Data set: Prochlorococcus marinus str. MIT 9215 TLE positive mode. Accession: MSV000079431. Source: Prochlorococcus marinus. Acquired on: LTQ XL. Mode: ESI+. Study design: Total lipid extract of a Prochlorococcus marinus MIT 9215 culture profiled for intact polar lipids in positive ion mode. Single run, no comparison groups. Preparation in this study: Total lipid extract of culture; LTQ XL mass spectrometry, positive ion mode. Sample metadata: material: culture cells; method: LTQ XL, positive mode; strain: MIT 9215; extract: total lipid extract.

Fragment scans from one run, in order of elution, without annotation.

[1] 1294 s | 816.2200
339.4151	0.529
605.3892	0.389
621.3135	0.656
642.6898	0.361
645.4904	0.440
646.7095	0.472
734.5714	0.398
753.0540	0.498
755.6111	0.396
756.8698	0.463
773.7010	0.363
784.3609	0.469
786.7761	0.612
796.5970	0.473
797.4951	1.000
798.6524	0.990
799.5551	0.457
814.5690	0.424

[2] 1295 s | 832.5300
341.3994	1.000
342.3173	0.402
353.3356	0.952
354.3668	0.348
443.2667	0.041
517.3782	0.063
518.3656	0.036
529.3394	0.052
619.5926	0.667
620.5611	0.617
621.5891	0.113
636.5327	0.031
637.4146	0.211
638.3875	0.146
777.5451	0.033
778.6107	0.021
795.5349	0.051
796.7720	0.041

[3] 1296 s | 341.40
95.0123	0.293
97.0311	0.227
102.9568	0.048
109.0475	0.413
111.0667	0.263
117.1158	0.057
123.0901	0.303
123.9241	0.068
125.0915	0.092
137.0645	0.162
138.1393	0.048
149.1268	0.075
151.0851	0.090
165.1176	0.048
187.2334	0.057
265.2458	0.055
267.2139	0.163
285.2726	1.000

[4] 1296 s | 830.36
279.1802	0.017
339.3134	0.031
341.3398	0.934
353.3212	0.828
443.3350	0.059
511.4460	0.020
517.4561	0.062
529.3486	0.039
617.5400	0.034
619.6447	1.000
635.6121	0.036
636.6140	0.035
637.4108	0.183
777.5040	0.033
794.9868	0.015
795.6021	0.051
813.4932	0.010

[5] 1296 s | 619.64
191.1501	0.062
205.0366	0.050
219.0702	0.117
247.2317	0.066
251.1490	0.088
261.3016	0.526
267.1988	0.191
279.2193	1.000
293.2612	0.040
323.2291	0.054
335.1906	0.526
336.2231	0.097
339.1561	0.048
341.3974	0.873
389.4800	0.044
544.4548	0.054
545.4965	0.280
562.7427	0.052

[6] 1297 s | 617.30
175.0477	0.120
177.1043	0.160
193.1905	0.097
221.0883	0.135
235.0667	0.114
247.2794	0.284
279.1686	0.176
289.2413	0.116
291.2809	1.000
299.2610	0.293
317.2464	0.181
335.1930	0.533
359.2387	0.088
403.2422	0.135
485.3389	0.115
491.2148	0.606
529.2618	0.352
573.3298	0.338

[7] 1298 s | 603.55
177.0887	0.032
187.2300	0.019
191.2408	0.029
209.1958	0.040
223.0791	0.031
237.1490	0.036
247.2522	0.308
251.2148	0.018
265.2349	1.000
275.2978	0.022
293.2513	0.029
303.3032	0.038
319.3456	0.015
321.2511	0.343
323.3568	0.030
511.5438	0.031
529.5689	0.265
547.6366	0.023

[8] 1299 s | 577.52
165.0578	0.068
177.2281	0.035
179.1830	0.029
181.1822	0.020
191.2334	0.054
209.2258	0.020
219.1970	0.028
221.1284	0.040
223.2126	0.027
237.2903	0.071
239.1863	0.396
251.2823	0.024
257.1668	0.022
265.3020	1.000
303.2392	0.035
323.0645	0.020
339.2033	0.022
503.5650	0.159

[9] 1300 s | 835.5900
341.3320	0.011
342.4138	0.011
489.3658	0.011
495.4355	0.071
496.4760	0.012
507.5154	0.013
511.3903	0.027
523.4044	0.025
537.2222	0.018
539.3404	1.000
540.3907	0.225
551.3386	0.546
552.3778	0.134
658.7562	0.017
659.6504	0.170
660.5881	0.061
701.6159	0.023
817.5924	0.013

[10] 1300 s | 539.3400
199.0937	0.031
211.0781	0.011
273.0953	0.104
382.2785	0.012
421.8327	0.012
423.3626	0.042
451.2927	0.013
465.5099	0.052
477.5001	0.037
478.4504	0.026
480.6551	0.014
493.7844	0.012
494.7412	0.081
495.3681	1.000
496.4703	0.248
511.5931	0.030
521.3323	0.046

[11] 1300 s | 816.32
265.2931	0.020
339.2748	0.873
341.3383	0.986
353.3343	0.156
443.2922	0.041
497.2703	0.016
515.4091	0.039
517.2859	0.065
605.6203	1.000
623.0154	0.087
623.6497	0.234
644.4661	0.037
763.6443	0.030
781.5283	0.065
783.1454	0.013
797.7354	0.016
798.5366	0.018
799.4993	0.032

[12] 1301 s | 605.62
181.0220	0.131
247.3001	0.918
253.2534	0.206
265.2166	0.979
267.2292	0.321
279.2757	0.214
321.3622	0.420
327.2880	0.373
335.6553	0.054
341.3273	1.000
408.3190	0.083
531.5922	0.633
549.4323	0.099

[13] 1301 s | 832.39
341.3272	1.000
342.3086	0.237
353.3559	0.845
354.3740	0.204
355.2521	0.026
443.3177	0.043
517.3959	0.078
529.3096	0.045
537.4369	0.028
619.5934	0.754
620.5911	0.389
621.7199	0.056
636.5161	0.020
637.3880	0.211
638.4636	0.077
777.5738	0.045
795.5157	0.057
796.4861	0.021

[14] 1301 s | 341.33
94.9465	0.224
97.0021	0.148
103.0620	0.064
108.9624	0.387
110.9896	0.175
117.0176	0.038
123.0292	0.274
125.0734	0.064
137.0737	0.155
151.0551	0.085
179.1809	0.055
193.1381	0.039
201.2286	0.044
249.2674	0.110
267.2448	0.183
268.1935	0.051
285.2908	1.000
286.3403	0.187

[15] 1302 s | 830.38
279.3318	0.013
339.2952	0.060
341.4089	0.871
353.4025	0.818
354.4357	0.021
443.3612	0.037
511.3401	0.015
515.4328	0.014
517.4087	0.073
529.3286	0.044
617.5472	0.068
619.5402	1.000
635.6016	0.060
636.6846	0.064
637.4824	0.127
777.5363	0.041
793.3524	0.012
795.5637	0.055

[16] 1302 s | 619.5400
179.0776	0.062
190.9008	0.094
193.1682	0.056
205.1226	0.087
237.1674	0.083
251.1547	0.096
261.3094	0.470
265.0917	0.063
275.2912	0.062
279.2271	1.000
317.3446	0.103
320.2826	0.065
323.4012	0.087
325.3543	0.089
335.3190	0.874
337.1637	0.055
341.2913	0.381
545.7188	0.229

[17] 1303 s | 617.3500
177.0754	0.088
191.0506	0.080
221.0131	0.106
235.0838	0.133
247.2415	0.293
265.1528	0.129
273.2598	0.093
279.1142	0.186
289.2720	0.107
291.1960	1.000
299.2722	0.193
309.1702	0.133
317.2248	0.180
335.2106	0.636
343.1793	0.081
491.3146	0.557
529.2897	0.363
573.2557	0.375

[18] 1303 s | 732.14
309.2785	0.012
329.1728	0.013
503.2350	0.012
589.5582	0.854
590.6903	0.542
591.6249	1.000
618.5379	0.011
695.2398	0.018
696.3203	0.015
712.7563	0.016
713.3951	0.090
714.3381	0.036
715.3609	0.039

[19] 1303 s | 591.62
191.0962	0.129
219.0875	0.066
223.9850	0.082
233.1010	0.149
239.0435	0.310
247.3021	0.133
251.0448	0.150
252.0762	0.084
265.2002	0.467
266.2719	0.293
279.3450	1.000
307.3404	0.086
321.2795	0.108
322.2897	0.228
323.9119	0.061
335.3812	0.330
517.6060	0.234
534.8581	0.089

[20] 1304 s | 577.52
163.0685	0.035
165.1623	0.067
177.0687	0.068
179.1974	0.044
195.1277	0.042
201.1826	0.034
219.2312	0.051
237.2755	0.112
239.1701	0.465
247.3089	0.328
265.1918	1.000
266.2183	0.044
285.1396	0.030
297.3237	0.047
303.2994	0.041
313.2156	0.061
321.3907	0.294
502.6685	0.029

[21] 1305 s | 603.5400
165.0800	0.030
173.2013	0.019
177.1601	0.036
191.1276	0.035
201.0844	0.017
205.2254	0.028
237.2780	0.021
247.2665	0.345
251.0818	0.038
265.1988	1.000
279.3174	0.048
303.1547	0.019
321.3312	0.292
323.3636	0.049
511.3406	0.052
529.6179	0.293
547.5718	0.029
585.5294	0.032

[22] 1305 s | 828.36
337.3552	0.059
339.3856	0.504
341.3344	0.094
351.2956	0.047
353.3970	0.602
355.3585	0.201
441.2506	0.039
511.4527	0.036
515.3112	0.084
529.3038	0.038
533.3354	0.033
617.5593	1.000
633.3807	0.029
635.5196	0.595
775.6279	0.077
783.3273	0.028
793.5297	0.115
809.7584	0.046

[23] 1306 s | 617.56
206.9609	0.089
209.1848	0.123
247.2294	0.234
248.7978	0.092
277.2232	0.303
278.9471	0.374
301.0927	0.103
319.3852	0.113
339.2438	0.351
341.3860	0.176
353.2851	0.343
355.3597	0.643
403.4321	0.122
405.6625	0.109
445.7272	0.093
525.6457	0.450
543.5523	1.000
561.6343	0.102

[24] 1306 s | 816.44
265.3286	0.027
327.3730	0.152
339.3010	0.761
341.3940	0.916
353.3954	0.124
425.3954	0.012
443.3140	0.045
499.4650	0.014
515.3991	0.034
517.3818	0.057
605.5602	1.000
621.3148	0.013
622.8848	0.080
623.5101	0.251
644.4705	0.016
763.5888	0.039
781.5458	0.070
799.3854	0.019

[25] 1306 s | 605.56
214.1266	0.059
215.1895	0.033
233.2168	0.074
247.1256	0.138
249.2458	0.077
265.3021	0.930
267.0388	0.052
303.3680	0.028
311.2840	0.033
321.3926	0.178
327.3256	0.078
335.7025	0.032
341.2874	1.000
431.8979	0.051
530.6533	0.039
531.5648	0.243
548.7166	0.060
587.5856	0.039

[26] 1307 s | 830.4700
339.3327	0.099
341.2883	0.963
353.3329	0.882
354.4008	0.044
355.3567	0.045
356.4257	0.021
443.3369	0.039
517.3923	0.051
529.3825	0.054
617.6258	0.121
618.5644	0.120
619.5733	1.000
635.5474	0.093
636.5709	0.092
637.4993	0.166
777.6089	0.051
794.5109	0.023
795.5106	0.070

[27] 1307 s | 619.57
179.2044	0.079
251.1593	0.125
261.0648	0.394
265.0781	0.222
266.2252	0.156
267.3294	0.323
279.2672	1.000
325.3864	0.160
335.2504	0.546
337.3842	0.089
339.1759	0.200
341.3750	0.794
415.4472	0.074
448.3430	0.069
544.5189	0.184
545.4449	0.357
561.7294	0.070
563.2489	0.092

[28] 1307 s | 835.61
477.3849	0.020
495.4102	0.057
496.5249	0.014
507.3792	0.021
511.4559	0.016
523.4073	0.025
537.3362	0.079
538.5153	0.145
539.4169	1.000
540.4520	0.284
551.3676	0.664
552.4108	0.208
553.4872	0.018
658.6481	0.036
659.5795	0.177
660.5425	0.069
701.6426	0.028
817.5892	0.019

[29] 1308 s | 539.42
198.9021	0.030
273.1996	0.044
335.4139	0.022
347.3074	0.021
422.3818	0.026
423.4395	0.023
465.4694	0.016
477.4473	0.060
478.4380	0.019
495.3588	1.000
496.4038	0.259
511.4067	0.039
521.3707	0.023

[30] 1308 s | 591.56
163.2027	0.076
165.1348	0.108
233.1835	0.132
234.1864	0.139
239.1801	0.190
251.2874	0.254
252.2643	0.305
265.2527	0.661
266.2673	0.351
279.3194	1.000
280.1420	0.107
321.3402	0.161
322.2795	0.091
335.3422	0.347
337.3580	0.087
515.7953	0.083
516.6175	0.163
517.4991	0.369

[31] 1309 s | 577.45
163.0639	0.078
165.1935	0.055
177.1663	0.049
191.2086	0.022
201.1526	0.020
209.1465	0.021
219.2750	0.030
221.0373	0.039
237.1745	0.100
239.1037	0.372
247.1578	0.267
265.2787	1.000
266.3129	0.054
285.0508	0.034
297.3092	0.039
303.3320	0.077
321.3143	0.271
503.5431	0.249

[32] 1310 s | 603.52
163.0921	0.018
175.1289	0.015
177.1037	0.024
181.2319	0.021
187.1245	0.020
191.2153	0.025
204.9148	0.018
209.1865	0.018
237.1443	0.024
247.2961	0.383
265.3030	1.000
303.3080	0.066
321.2599	0.335
323.2226	0.032
349.2944	0.015
529.5069	0.361
547.7451	0.018
567.6548	0.025

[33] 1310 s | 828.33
263.3255	0.015
337.2974	0.064
339.2837	0.543
341.3608	0.058
351.3753	0.017
353.2997	0.560
355.3788	0.219
497.3552	0.041
511.3251	0.026
515.2390	0.070
529.3963	0.030
533.3961	0.024
615.8167	0.015
617.5906	1.000
635.5208	0.697
775.5616	0.074
793.4567	0.121
811.6153	0.025

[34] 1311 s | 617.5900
237.1230	0.096
261.3145	0.166
263.2612	0.077
265.2452	0.680
277.2602	0.208
279.2397	0.572
293.1916	0.088
321.3848	0.229
335.1392	0.178
339.4072	0.224
341.3398	0.102
355.3289	0.288
389.4688	0.057
499.8474	0.062
525.5123	0.337
543.6390	1.000
581.6677	0.069
599.6364	0.180

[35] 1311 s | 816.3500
265.2325	0.024
327.3958	0.114
339.3196	0.760
341.2734	0.857
353.3519	0.129
443.2519	0.034
497.4763	0.011
503.4056	0.012
515.4070	0.049
517.3932	0.068
603.4840	0.038
605.5383	1.000
621.5411	0.045
623.3329	0.287
644.5182	0.024
763.6031	0.039
781.5214	0.081
799.1411	0.021

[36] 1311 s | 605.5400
214.9972	0.059
219.2263	0.063
247.2232	0.186
249.1569	0.056
251.2618	0.102
260.9779	0.060
265.3058	1.000
267.1480	0.058
279.1247	0.217
321.2936	0.361
325.3817	0.182
335.3504	0.137
339.3169	0.176
512.8646	0.105
530.7850	0.057
531.6213	0.168
549.5887	0.049
587.6246	0.060

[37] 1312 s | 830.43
339.3848	0.301
340.4069	0.115
341.3585	0.835
353.3136	1.000
354.3188	0.095
355.4072	0.129
356.3828	0.044
517.3842	0.074
529.3800	0.060
617.5880	0.333
618.5797	0.249
619.6273	0.949
635.5487	0.346
636.5868	0.186
637.5110	0.196
793.5481	0.046
794.6171	0.046
795.6135	0.049

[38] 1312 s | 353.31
109.0584	0.276
110.9647	0.102
120.9726	0.233
123.0582	0.128
134.9894	0.314
137.0773	0.069
139.0612	0.079
149.0320	0.296
151.0804	0.091
153.1090	0.091
163.0610	0.241
177.1781	0.133
179.1724	0.071
181.1842	0.084
191.2041	0.170
261.3057	0.716
279.2209	1.000
297.2892	0.096

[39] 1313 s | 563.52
163.0917	0.136
164.8956	0.049
177.2232	0.072
186.9949	0.080
219.2113	0.111
221.2049	0.061
233.2671	0.686
237.1850	0.161
239.1680	0.456
251.2514	1.000
265.3196	0.104
289.3393	0.067
293.3297	0.053
295.3499	0.061
307.2989	0.170
313.3199	0.319
489.5815	0.119
507.3417	0.067

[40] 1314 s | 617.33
176.9707	0.171
221.0431	0.159
235.1437	0.091
247.2605	0.324
265.0522	0.167
273.1531	0.106
279.1001	0.108
289.3284	0.101
291.1868	1.000
299.2146	0.256
309.2002	0.172
317.3340	0.199
335.2396	0.453
403.2849	0.090
491.1954	0.571
529.3876	0.328
573.3299	0.400
599.2328	0.092

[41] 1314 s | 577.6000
163.1190	0.051
165.0212	0.066
177.0495	0.036
219.2410	0.052
221.2142	0.070
223.2591	0.037
237.1233	0.147
238.2070	0.041
239.0948	0.181
247.2860	0.374
265.2491	1.000
266.1939	0.087
303.2193	0.083
321.2278	0.289
322.3978	0.065
323.3013	0.039
502.5908	0.046
503.5236	0.221

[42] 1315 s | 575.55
163.1241	0.163
173.1803	0.030
177.0779	0.036
187.1498	0.033
193.1842	0.027
200.8344	0.023
219.1928	0.146
237.2552	0.589
247.2104	0.283
251.2516	0.038
265.2136	1.000
293.3078	0.057
295.3180	0.067
307.0167	0.041
321.3503	0.206
483.4600	0.085
501.6063	0.268
519.6242	0.023

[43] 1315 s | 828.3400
337.3556	0.060
339.3543	0.532
341.3667	0.066
351.4268	0.024
353.3956	0.533
355.3745	0.172
441.2017	0.018
497.3593	0.028
515.3788	0.061
529.3196	0.034
533.3603	0.045
615.6612	0.018
617.6302	1.000
633.5602	0.028
635.4421	0.679
775.6544	0.092
793.4500	0.096
811.4683	0.034

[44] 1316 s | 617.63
198.8842	0.144
251.1125	0.147
261.2819	0.445
263.2511	0.137
265.2626	0.958
275.2811	0.246
279.2988	0.612
321.3271	0.153
335.3972	0.826
339.3600	0.164
341.3778	0.184
431.3234	0.175
441.4711	0.164
525.5315	0.533
543.6096	1.000
561.7298	0.153
563.5563	0.171
581.5717	0.328

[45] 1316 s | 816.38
265.2328	0.026
327.3517	0.154
339.2967	0.986
341.3339	0.997
353.3630	0.147
443.2487	0.040
515.2798	0.060
517.3571	0.080
603.5938	0.067
604.7496	0.099
605.5884	1.000
621.5505	0.089
622.7114	0.092
623.5020	0.239
644.4301	0.041
763.5867	0.031
781.6053	0.079
799.5448	0.029

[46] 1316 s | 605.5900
205.1743	0.055
209.2070	0.051
221.0527	0.063
247.2153	0.175
249.2452	0.048
261.2638	0.087
265.3265	1.000
267.3326	0.151
279.2048	0.204
293.2788	0.049
303.1389	0.080
321.2817	0.265
327.3533	0.100
341.2842	0.698
499.7647	0.062
529.6349	0.040
530.4840	0.083
531.4622	0.228

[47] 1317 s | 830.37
339.2956	0.426
340.4097	0.112
341.3437	0.675
353.2966	1.000
354.3330	0.125
355.3332	0.178
515.3156	0.076
517.3795	0.058
529.3079	0.051
617.5692	0.469
618.6132	0.302
619.6053	0.791
635.4804	0.469
636.5202	0.206
637.4881	0.144
775.5348	0.055
793.5173	0.073
795.6390	0.044

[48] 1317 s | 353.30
107.0206	0.072
109.1033	0.220
110.9612	0.069
120.9222	0.143
123.0450	0.140
125.1108	0.073
135.0368	0.257
139.1398	0.075
149.1043	0.183
163.0687	0.228
165.1536	0.130
177.1826	0.121
179.0361	0.093
191.1968	0.119
219.1930	0.084
261.2261	0.569
279.3386	1.000
297.1755	0.075

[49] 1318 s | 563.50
163.1574	0.241
165.1449	0.186
177.1146	0.131
187.2007	0.102
191.2342	0.061
201.0637	0.073
205.1674	0.062
209.1698	0.073
221.2381	0.202
233.2847	1.000
235.1851	0.060
237.2649	0.341
239.0637	0.843
297.1749	0.170
307.3398	0.498
313.3452	0.409
325.3449	0.056
489.4952	0.386

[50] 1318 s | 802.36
279.1988	0.025
313.2994	0.842
327.3931	0.062
339.3574	0.048
353.3690	0.857
415.3673	0.020
489.3547	0.070
511.3992	0.023
529.3590	0.050
591.6608	1.000
608.9883	0.091
609.6484	0.123
629.1891	0.025
734.5291	0.037
749.5323	0.064
767.6510	0.062
782.8731	0.026
785.6062	0.020

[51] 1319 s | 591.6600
162.9776	0.052
165.1224	0.086
168.9250	0.043
177.2012	0.042
219.2185	0.063
237.0060	0.131
239.1908	0.202
261.2639	0.327
277.2590	0.107
279.3030	1.000
313.1997	0.496
327.1370	0.069
335.2905	0.326
341.2817	0.073
351.3365	0.101
513.0292	0.106
517.3497	0.469
517.9694	0.061

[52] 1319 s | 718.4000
503.2899	0.025
575.5405	0.100
576.5987	0.293
577.5734	1.000

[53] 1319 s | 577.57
177.1690	0.044
179.2205	0.037
191.1338	0.043
195.0718	0.058
237.2901	0.214
238.2996	0.097
239.2384	0.200
247.1935	0.341
251.2626	0.059
265.2053	1.000
266.2956	0.119
294.3491	0.036
297.3026	0.037
303.2554	0.053
321.2590	0.292
501.4310	0.037
502.6794	0.109
503.5943	0.199

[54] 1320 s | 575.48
163.0011	0.079
177.2010	0.039
189.2223	0.028
191.0704	0.065
209.2047	0.041
219.0886	0.277
237.2731	0.787
247.2658	0.298
251.2437	0.060
265.2169	1.000
275.2340	0.049
293.2442	0.219
321.2194	0.309
339.3461	0.038
483.5540	0.071
501.5062	0.364
519.6220	0.063
539.6077	0.034

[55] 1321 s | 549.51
151.0477	0.026
153.1631	0.031
163.1912	0.044
164.8786	0.024
173.1385	0.018
187.2168	0.027
195.1639	0.019
219.2218	0.324
221.1962	0.079
237.2454	1.000
239.1916	0.338
265.2649	0.046
293.2458	0.045
311.3040	0.016
313.2590	0.066
475.3931	0.157
493.6036	0.016
505.3177	0.011

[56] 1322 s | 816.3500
265.2126	0.025
327.4017	0.079
339.2953	1.000
340.4100	0.144
341.3156	0.829
353.2556	0.112
443.3391	0.037
515.3882	0.080
517.3087	0.059
603.5176	0.226
604.5820	0.143
605.6572	0.866
621.5106	0.211
622.6803	0.212
623.6421	0.190
644.3585	0.045
763.5614	0.030
781.4848	0.063

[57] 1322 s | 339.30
94.9973	0.081
96.9994	0.057
108.9210	0.063
111.0270	0.041
121.0380	0.116
123.0805	0.068
135.0616	0.133
139.0700	0.036
149.1354	0.119
151.0795	0.045
153.1560	0.062
163.1303	0.079
177.1277	0.036
191.1831	0.052
247.2969	0.392
265.2213	1.000
283.3103	0.109
321.2931	0.060

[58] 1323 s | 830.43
339.2977	0.365
340.3608	0.146
341.3260	0.698
353.3411	1.000
354.3910	0.138
355.3466	0.142
515.3513	0.046
517.4370	0.051
529.3103	0.055
533.2908	0.072
617.5549	0.451
618.5450	0.289
619.5728	0.866
635.5079	0.421
636.5430	0.248
637.4407	0.170
793.5278	0.064
794.5880	0.051

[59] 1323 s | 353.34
108.8863	0.188
121.0500	0.208
122.9910	0.129
134.9921	0.270
149.1020	0.286
153.0740	0.058
163.1217	0.218
167.0186	0.094
177.1166	0.139
191.1672	0.114
193.1101	0.059
195.2518	0.085
205.0812	0.160
261.2265	0.800
279.3347	1.000
280.2274	0.099
297.0141	0.079
335.2133	0.151

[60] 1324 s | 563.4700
163.1234	0.151
165.0621	0.125
177.1450	0.033
179.1933	0.036
187.2196	0.042
192.9857	0.036
223.0606	0.099
237.2480	0.158
239.1403	0.701
251.2789	1.000
265.3337	0.066
307.3389	0.219
309.2070	0.079
313.3221	0.271
323.2628	0.150
327.4077	0.038
471.4435	0.067
489.5456	0.251

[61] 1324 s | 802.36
313.3705	0.741
325.3952	0.028
327.3017	0.064
339.2899	0.061
341.3657	0.015
353.2993	0.744
415.2810	0.035
489.2857	0.082
511.3765	0.013
529.3163	0.052
591.6199	1.000
608.7886	0.027
609.5190	0.173
630.0319	0.012
734.6430	0.025
749.5280	0.043
767.4810	0.039
785.5983	0.020

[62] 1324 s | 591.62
165.1394	0.058
174.9734	0.035
190.9939	0.091
192.9873	0.055
222.9665	0.086
233.2172	0.055
239.1677	0.579
251.2860	0.039
261.2919	0.391
267.0636	0.033
297.3506	0.245
313.3112	0.760
327.3146	0.042
335.4033	1.000
337.1581	0.092
377.3030	0.061
517.3914	0.369
535.4457	0.118

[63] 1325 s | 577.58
165.0143	0.054
177.2277	0.056
191.2248	0.047
219.2021	0.092
220.1683	0.097
221.2007	0.034
237.2315	0.213
238.1732	0.178
239.1885	0.304
247.2156	0.400
248.2227	0.086
265.1770	1.000
266.2304	0.168
293.2643	0.034
297.2143	0.040
303.3041	0.059
321.3390	0.214
484.5591	0.055

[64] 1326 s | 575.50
163.0699	0.099
165.0422	0.047
177.2240	0.054
181.0248	0.045
191.1689	0.043
195.1392	0.030
205.1343	0.040
209.0374	0.045
219.1868	0.282
233.2235	0.069
237.2735	0.805
245.0448	0.029
247.2810	0.356
265.2097	1.000
293.2274	0.142
321.2752	0.294
483.3362	0.065
501.5555	0.435

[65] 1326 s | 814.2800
265.1722	0.033
337.2953	0.049
339.3126	1.000
341.3572	0.107
497.3925	0.031
515.4214	0.083
531.4716	0.030
533.3979	0.036
559.3308	0.028
561.1956	0.029
603.5200	0.758
621.4833	0.598
641.5005	0.027
761.5309	0.041
779.6414	0.093
795.3726	0.051
796.1909	0.030
797.4510	0.033

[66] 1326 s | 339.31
94.9781	0.374
106.9146	0.390
108.9132	0.382
110.9263	0.218
121.0979	0.653
123.0608	0.110
124.9948	0.113
135.0731	0.911
137.1146	0.116
139.1377	0.166
149.1851	0.543
150.9527	0.151
163.1357	0.712
167.1800	0.260
185.1186	0.115
195.1578	0.135
209.2032	0.285
247.2205	1.000

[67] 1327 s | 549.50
149.1471	0.035
163.1682	0.073
165.0872	0.046
173.1587	0.026
177.1566	0.048
187.1489	0.026
219.2122	0.201
221.2364	0.037
223.2372	0.030
237.2923	1.000
239.1333	0.369
257.3064	0.027
265.2352	0.044
293.3529	0.109
295.3612	0.049
313.1868	0.037
475.5806	0.147
493.6740	0.031

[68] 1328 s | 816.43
327.2910	0.091
339.3350	1.000
340.3373	0.168
341.3166	0.792
353.4267	0.103
443.2817	0.031
515.4347	0.071
517.3834	0.035
561.3770	0.035
603.6006	0.189
604.5790	0.186
605.5881	0.805
621.4978	0.188
622.5412	0.224
623.5637	0.243
644.4659	0.060
780.7005	0.059
781.5862	0.056

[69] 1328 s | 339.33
92.9931	0.037
94.8736	0.086
107.0229	0.096
109.0394	0.152
111.0098	0.046
121.0175	0.130
123.0194	0.059
135.0788	0.203
136.9535	0.038
149.0635	0.126
163.0526	0.075
165.1574	0.064
177.0608	0.084
191.1313	0.063
247.1840	0.395
265.2005	1.000
266.2496	0.090
283.2579	0.088

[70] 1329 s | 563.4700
163.1519	0.138
177.0764	0.068
219.1921	0.142
221.2169	0.048
233.2462	0.491
235.1984	0.048
238.2868	0.108
239.2527	0.471
251.2359	1.000
271.0799	0.057
279.2031	0.067
297.2647	0.090
307.3334	0.207
309.1771	0.047
313.3804	0.098
323.2549	0.042
489.5545	0.176
507.5341	0.071

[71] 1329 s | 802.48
261.2102	0.011
313.3503	0.749
325.2929	0.020
327.3915	0.076
339.3909	0.055
353.3348	0.881
415.2811	0.035
489.3378	0.057
511.5204	0.015
529.3362	0.049
591.6379	1.000
608.7144	0.049
609.5063	0.193
734.4866	0.041
749.4799	0.051
767.5217	0.057
784.6274	0.010
785.6148	0.017

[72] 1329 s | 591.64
165.0693	0.109
177.1055	0.078
179.0427	0.044
221.1464	0.201
239.2662	0.290
251.1424	0.217
265.3242	0.227
267.1667	0.046
293.3351	0.069
297.3142	0.135
313.3073	0.712
327.6715	0.070
335.4150	1.000
337.3472	0.052
341.4130	0.099
429.4552	0.046
499.5961	0.129
517.5474	0.389

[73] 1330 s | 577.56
163.1116	0.064
177.1464	0.055
187.1886	0.059
195.1932	0.052
205.2073	0.074
219.0500	0.088
238.1715	0.184
239.1416	0.261
247.2535	0.335
248.2349	0.072
265.3181	1.000
266.2773	0.147
293.0312	0.054
294.1778	0.042
303.2371	0.087
321.2713	0.289
502.5848	0.260
503.6054	0.310

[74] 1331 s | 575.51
163.1752	0.054
165.0456	0.054
187.1367	0.021
191.1266	0.017
195.0559	0.033
205.2052	0.020
209.0656	0.020
219.2127	0.151
223.2242	0.033
237.1942	0.527
251.2976	0.049
265.2231	1.000
303.3418	0.052
311.3226	0.025
321.3457	0.247
323.3102	0.060
501.5602	0.321
519.6087	0.022
